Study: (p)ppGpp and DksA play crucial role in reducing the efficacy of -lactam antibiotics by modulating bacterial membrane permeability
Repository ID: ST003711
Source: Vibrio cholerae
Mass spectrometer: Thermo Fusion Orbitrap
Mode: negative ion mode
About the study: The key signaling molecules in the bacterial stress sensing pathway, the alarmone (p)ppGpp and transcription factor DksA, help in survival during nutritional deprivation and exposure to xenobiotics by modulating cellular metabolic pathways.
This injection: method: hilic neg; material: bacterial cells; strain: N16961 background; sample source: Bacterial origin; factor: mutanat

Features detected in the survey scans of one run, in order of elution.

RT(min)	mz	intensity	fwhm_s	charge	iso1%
21.68	646.4969	7.1e3	53	-	-
21.68	394.7369	5.9e3	76	-	-
21.70	452.6436	5.8e3	18	-	-
21.70	183.1026	4.8e3	12	-	-
21.73	318.7257	7.4e3	92	-	-
21.73	328.9007	4.6e3	87	-	-
21.76	472.6066	1.6e4	115	-	-
21.76	400.6715	5.3e3	67	-	-
21.79	398.6741	1.2e4	110	-	-
21.82	101.9807	6.8e3	94	-	-
21.82	135.8946	5.1e3	20	-	-
21.85	596.4844	6.7e3	80	-	-
21.85	154.0369	6.5e3	71	-	-
21.85	278.8616	5.7e3	35	-	-
21.85	102.0640	5.0e3	50	-	-
21.88	118.9306	4.1e4	32	-	-
21.88	339.2002	2.4e4	9	-	-
21.91	128.9594	3.9e4	35	-	-
21.94	169.8771	8.1e3	66	-	-
21.94	378.7052	6.2e3	117	-	-
21.97	658.4665	6.7e3	53	-	-
22.00	256.8431	8.6e3	60	-	-
22.00	474.6042	7.8e3	89	-	-
22.00	594.4876	5.9e3	60	-	-
22.00	176.8433	5.3e3	18	-	-
22.03	199.8050	4.4e4	80	-	-
22.03	306.8535	6.1e3	110	-	-
22.03	370.9914	5.9e3	55	-	-
22.06	201.8020	1.1e4	67	-	-
22.06	193.8156	5.5e3	59	-	-
22.06	298.1565	4.6e3	44	-	-
22.09	647.4410	4.9e3	12	-	-
22.12	154.9472	5.1e3	66	-	-
22.12	486.6407	4.6e3	21	-	-
22.18	155.8655	5.3e3	55	-	-
22.18	470.6668	5.1e3	82	-	-
22.18	343.7421	5.0e3	16	-	-
22.21	622.4694	7.1e3	85	-	-
22.21	284.8063	6.2e3	25	-	-
22.24	256.9004	4.6e3	16	-	-
22.27	243.0063	5.4e3	66	-	-
22.41	647.4403	4.6e3	30	-	-
22.44	334.7888	4.6e3	12	-	-
22.47	332.7731	5.0e3	35	-	-
22.50	404.7472	4.8e3	30	-	-
22.53	113.0242	5.6e3	25	-	-
22.53	110.0246	5.4e3	12	-	-
22.56	274.8718	4.7e3	19	-	-
22.65	162.8390	4.8e4	55	-	-
22.68	169.8770	6.3e3	14	-	-
22.71	219.1755	5.1e3	113	-	-
22.74	306.8535	5.3e3	21	-	-
